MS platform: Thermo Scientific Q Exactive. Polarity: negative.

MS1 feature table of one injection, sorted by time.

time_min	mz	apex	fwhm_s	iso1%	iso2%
15.97	132.057	6.1e4	3	-	-
15.97	138.067	6.0e4	4	-	-
15.97	148.063	4.6e4	10	-	-
15.97	205.160	4.1e4	5	-	-
15.97	134.097	3.2e4	15	-	-
15.98	372.971	5.9e4	56	-	-
15.98	198.983	4.1e4	61	-	-
16.01	293.997	1.3e5	59	-	-
16.02	288.950	5.1e4	132	-	-
16.02	95.011	4.9e4	9	-	-
16.02	98.956	3.3e4	102	-	-
16.03	94.951	5.1e4	10	-	-
16.04	176.944	5.2e4	68	-	-
16.04	194.820	3.3e4	25	-	-
16.05	95.010	6.1e4	23	-	-
16.06	199.947	3.2e4	75	-	-
16.07	155.063	9.1e4	32	-	-
16.08	96.939	1.0e5	32	-	-
16.08	127.997	3.7e4	8	-	-
16.08	76.012	3.4e4	7	-	-
16.11	117.056	2.2e5	7	-	-
16.11	116.035	1.3e5	4	-	-
16.11	92.034	1.1e5	2	-	-
16.11	120.988	7.7e4	2	-	-
16.11	130.051	7.0e4	7	-	-
16.11	118.051	6.9e4	4	-	-
16.11	122.035	6.0e4	3	-	-
16.11	77.015	4.7e4	6	-	-
16.11	158.082	4.5e4	7	-	-
16.11	121.073	4.3e4	8	-	-
16.11	127.015	3.5e4	6	-	-
16.11	88.998	3.4e4	6	-	-
16.15	109.041	3.4e5	2	-	-
16.15	123.057	2.7e5	2	-	-
16.15	124.052	2.4e5	4	-	-
16.15	135.045	2.2e5	7	-	-
16.15	108.046	1.6e5	2	-	-
16.15	137.072	1.2e5	3	-	-
16.15	99.047	1.2e5	2	-	-
16.15	269.212	1.2e5	4	-	-
16.15	125.036	1.0e5	4	-	-
16.15	132.057	1.0e5	2	-	-
16.15	165.078	7.8e4	2	-	-
16.15	137.061	7.5e4	2	-	-
16.15	138.067	7.4e4	2	-	-
16.15	111.057	7.0e4	2	-	-
16.15	112.051	6.1e4	4	-	-
16.15	147.067	5.9e4	5	-	-
16.15	150.067	5.6e4	4	-	-
16.15	165.067	5.4e4	4	-	-
16.15	153.067	4.9e4	5	-	-
16.15	163.076	4.9e4	2	-	-
16.15	155.083	4.2e4	5	-	-
16.15	152.083	3.6e4	4	-	-
16.15	167.083	3.4e4	4	-	-
16.15	105.046	3.4e4	4	-	-
16.15	91.030	3.4e4	2	-	-
16.15	166.062	3.4e4	5	-	-
16.15	141.067	3.3e4	5	-	-
16.20	295.997	3.4e4	65	-	-
16.29	141.071	1.1e5	38	-	-
16.29	155.063	9.8e4	34	-	-
16.29	97.000	8.4e4	21	-	-
16.36	140.963	1.0e5	12	-	-
16.36	154.940	8.5e4	12	-	-
16.37	135.045	1.2e5	25	10	-
16.39	121.072	3.4e4	83	-	-
16.45	297.244	8.3e4	2	-	-
16.45	271.228	7.3e4	2	-	-
16.47	194.820	3.2e4	28	-	-
16.49	194.994	3.2e4	12	-	-
16.52	269.212	1.0e5	3	-	-
16.52	271.228	6.6e4	3	-	-
16.52	127.948	4.7e4	143	-	-
16.55	157.006	1.1e5	91	-	-
16.58	76.970	2.5e5	51	-	-
16.59	95.010	6.7e4	18	-	-
16.62	137.061	7.9e4	3	-	-
16.62	130.051	6.7e4	9	-	-
16.62	144.067	5.9e4	8	-	-
16.62	139.020	4.6e4	9	-	-
16.62	77.015	3.9e4	17	-	-
16.64	124.052	2.7e5	4	-	-
16.64	130.061	2.6e5	4	-	-
16.64	269.212	2.4e5	2	-	-
16.64	293.176	2.0e5	2	-	-
16.64	297.243	1.9e5	2	-	-
16.64	271.228	1.5e5	3	-	-
16.64	224.166	1.4e5	3	-	-
16.64	99.047	1.1e5	2	-	-
16.64	213.150	7.7e4	6	-	-
16.64	164.072	7.1e4	9	-	-
16.64	125.055	6.8e4	5	-	-
16.64	165.078	6.5e4	3	-	-
16.64	303.233	6.2e4	6	-	-
16.64	299.259	5.3e4	5	-	-
16.64	158.082	5.2e4	6	-	-
16.64	122.035	4.9e4	4	-	-
16.64	191.113	4.8e4	7	-	-
16.64	215.051	4.4e4	4	-	-
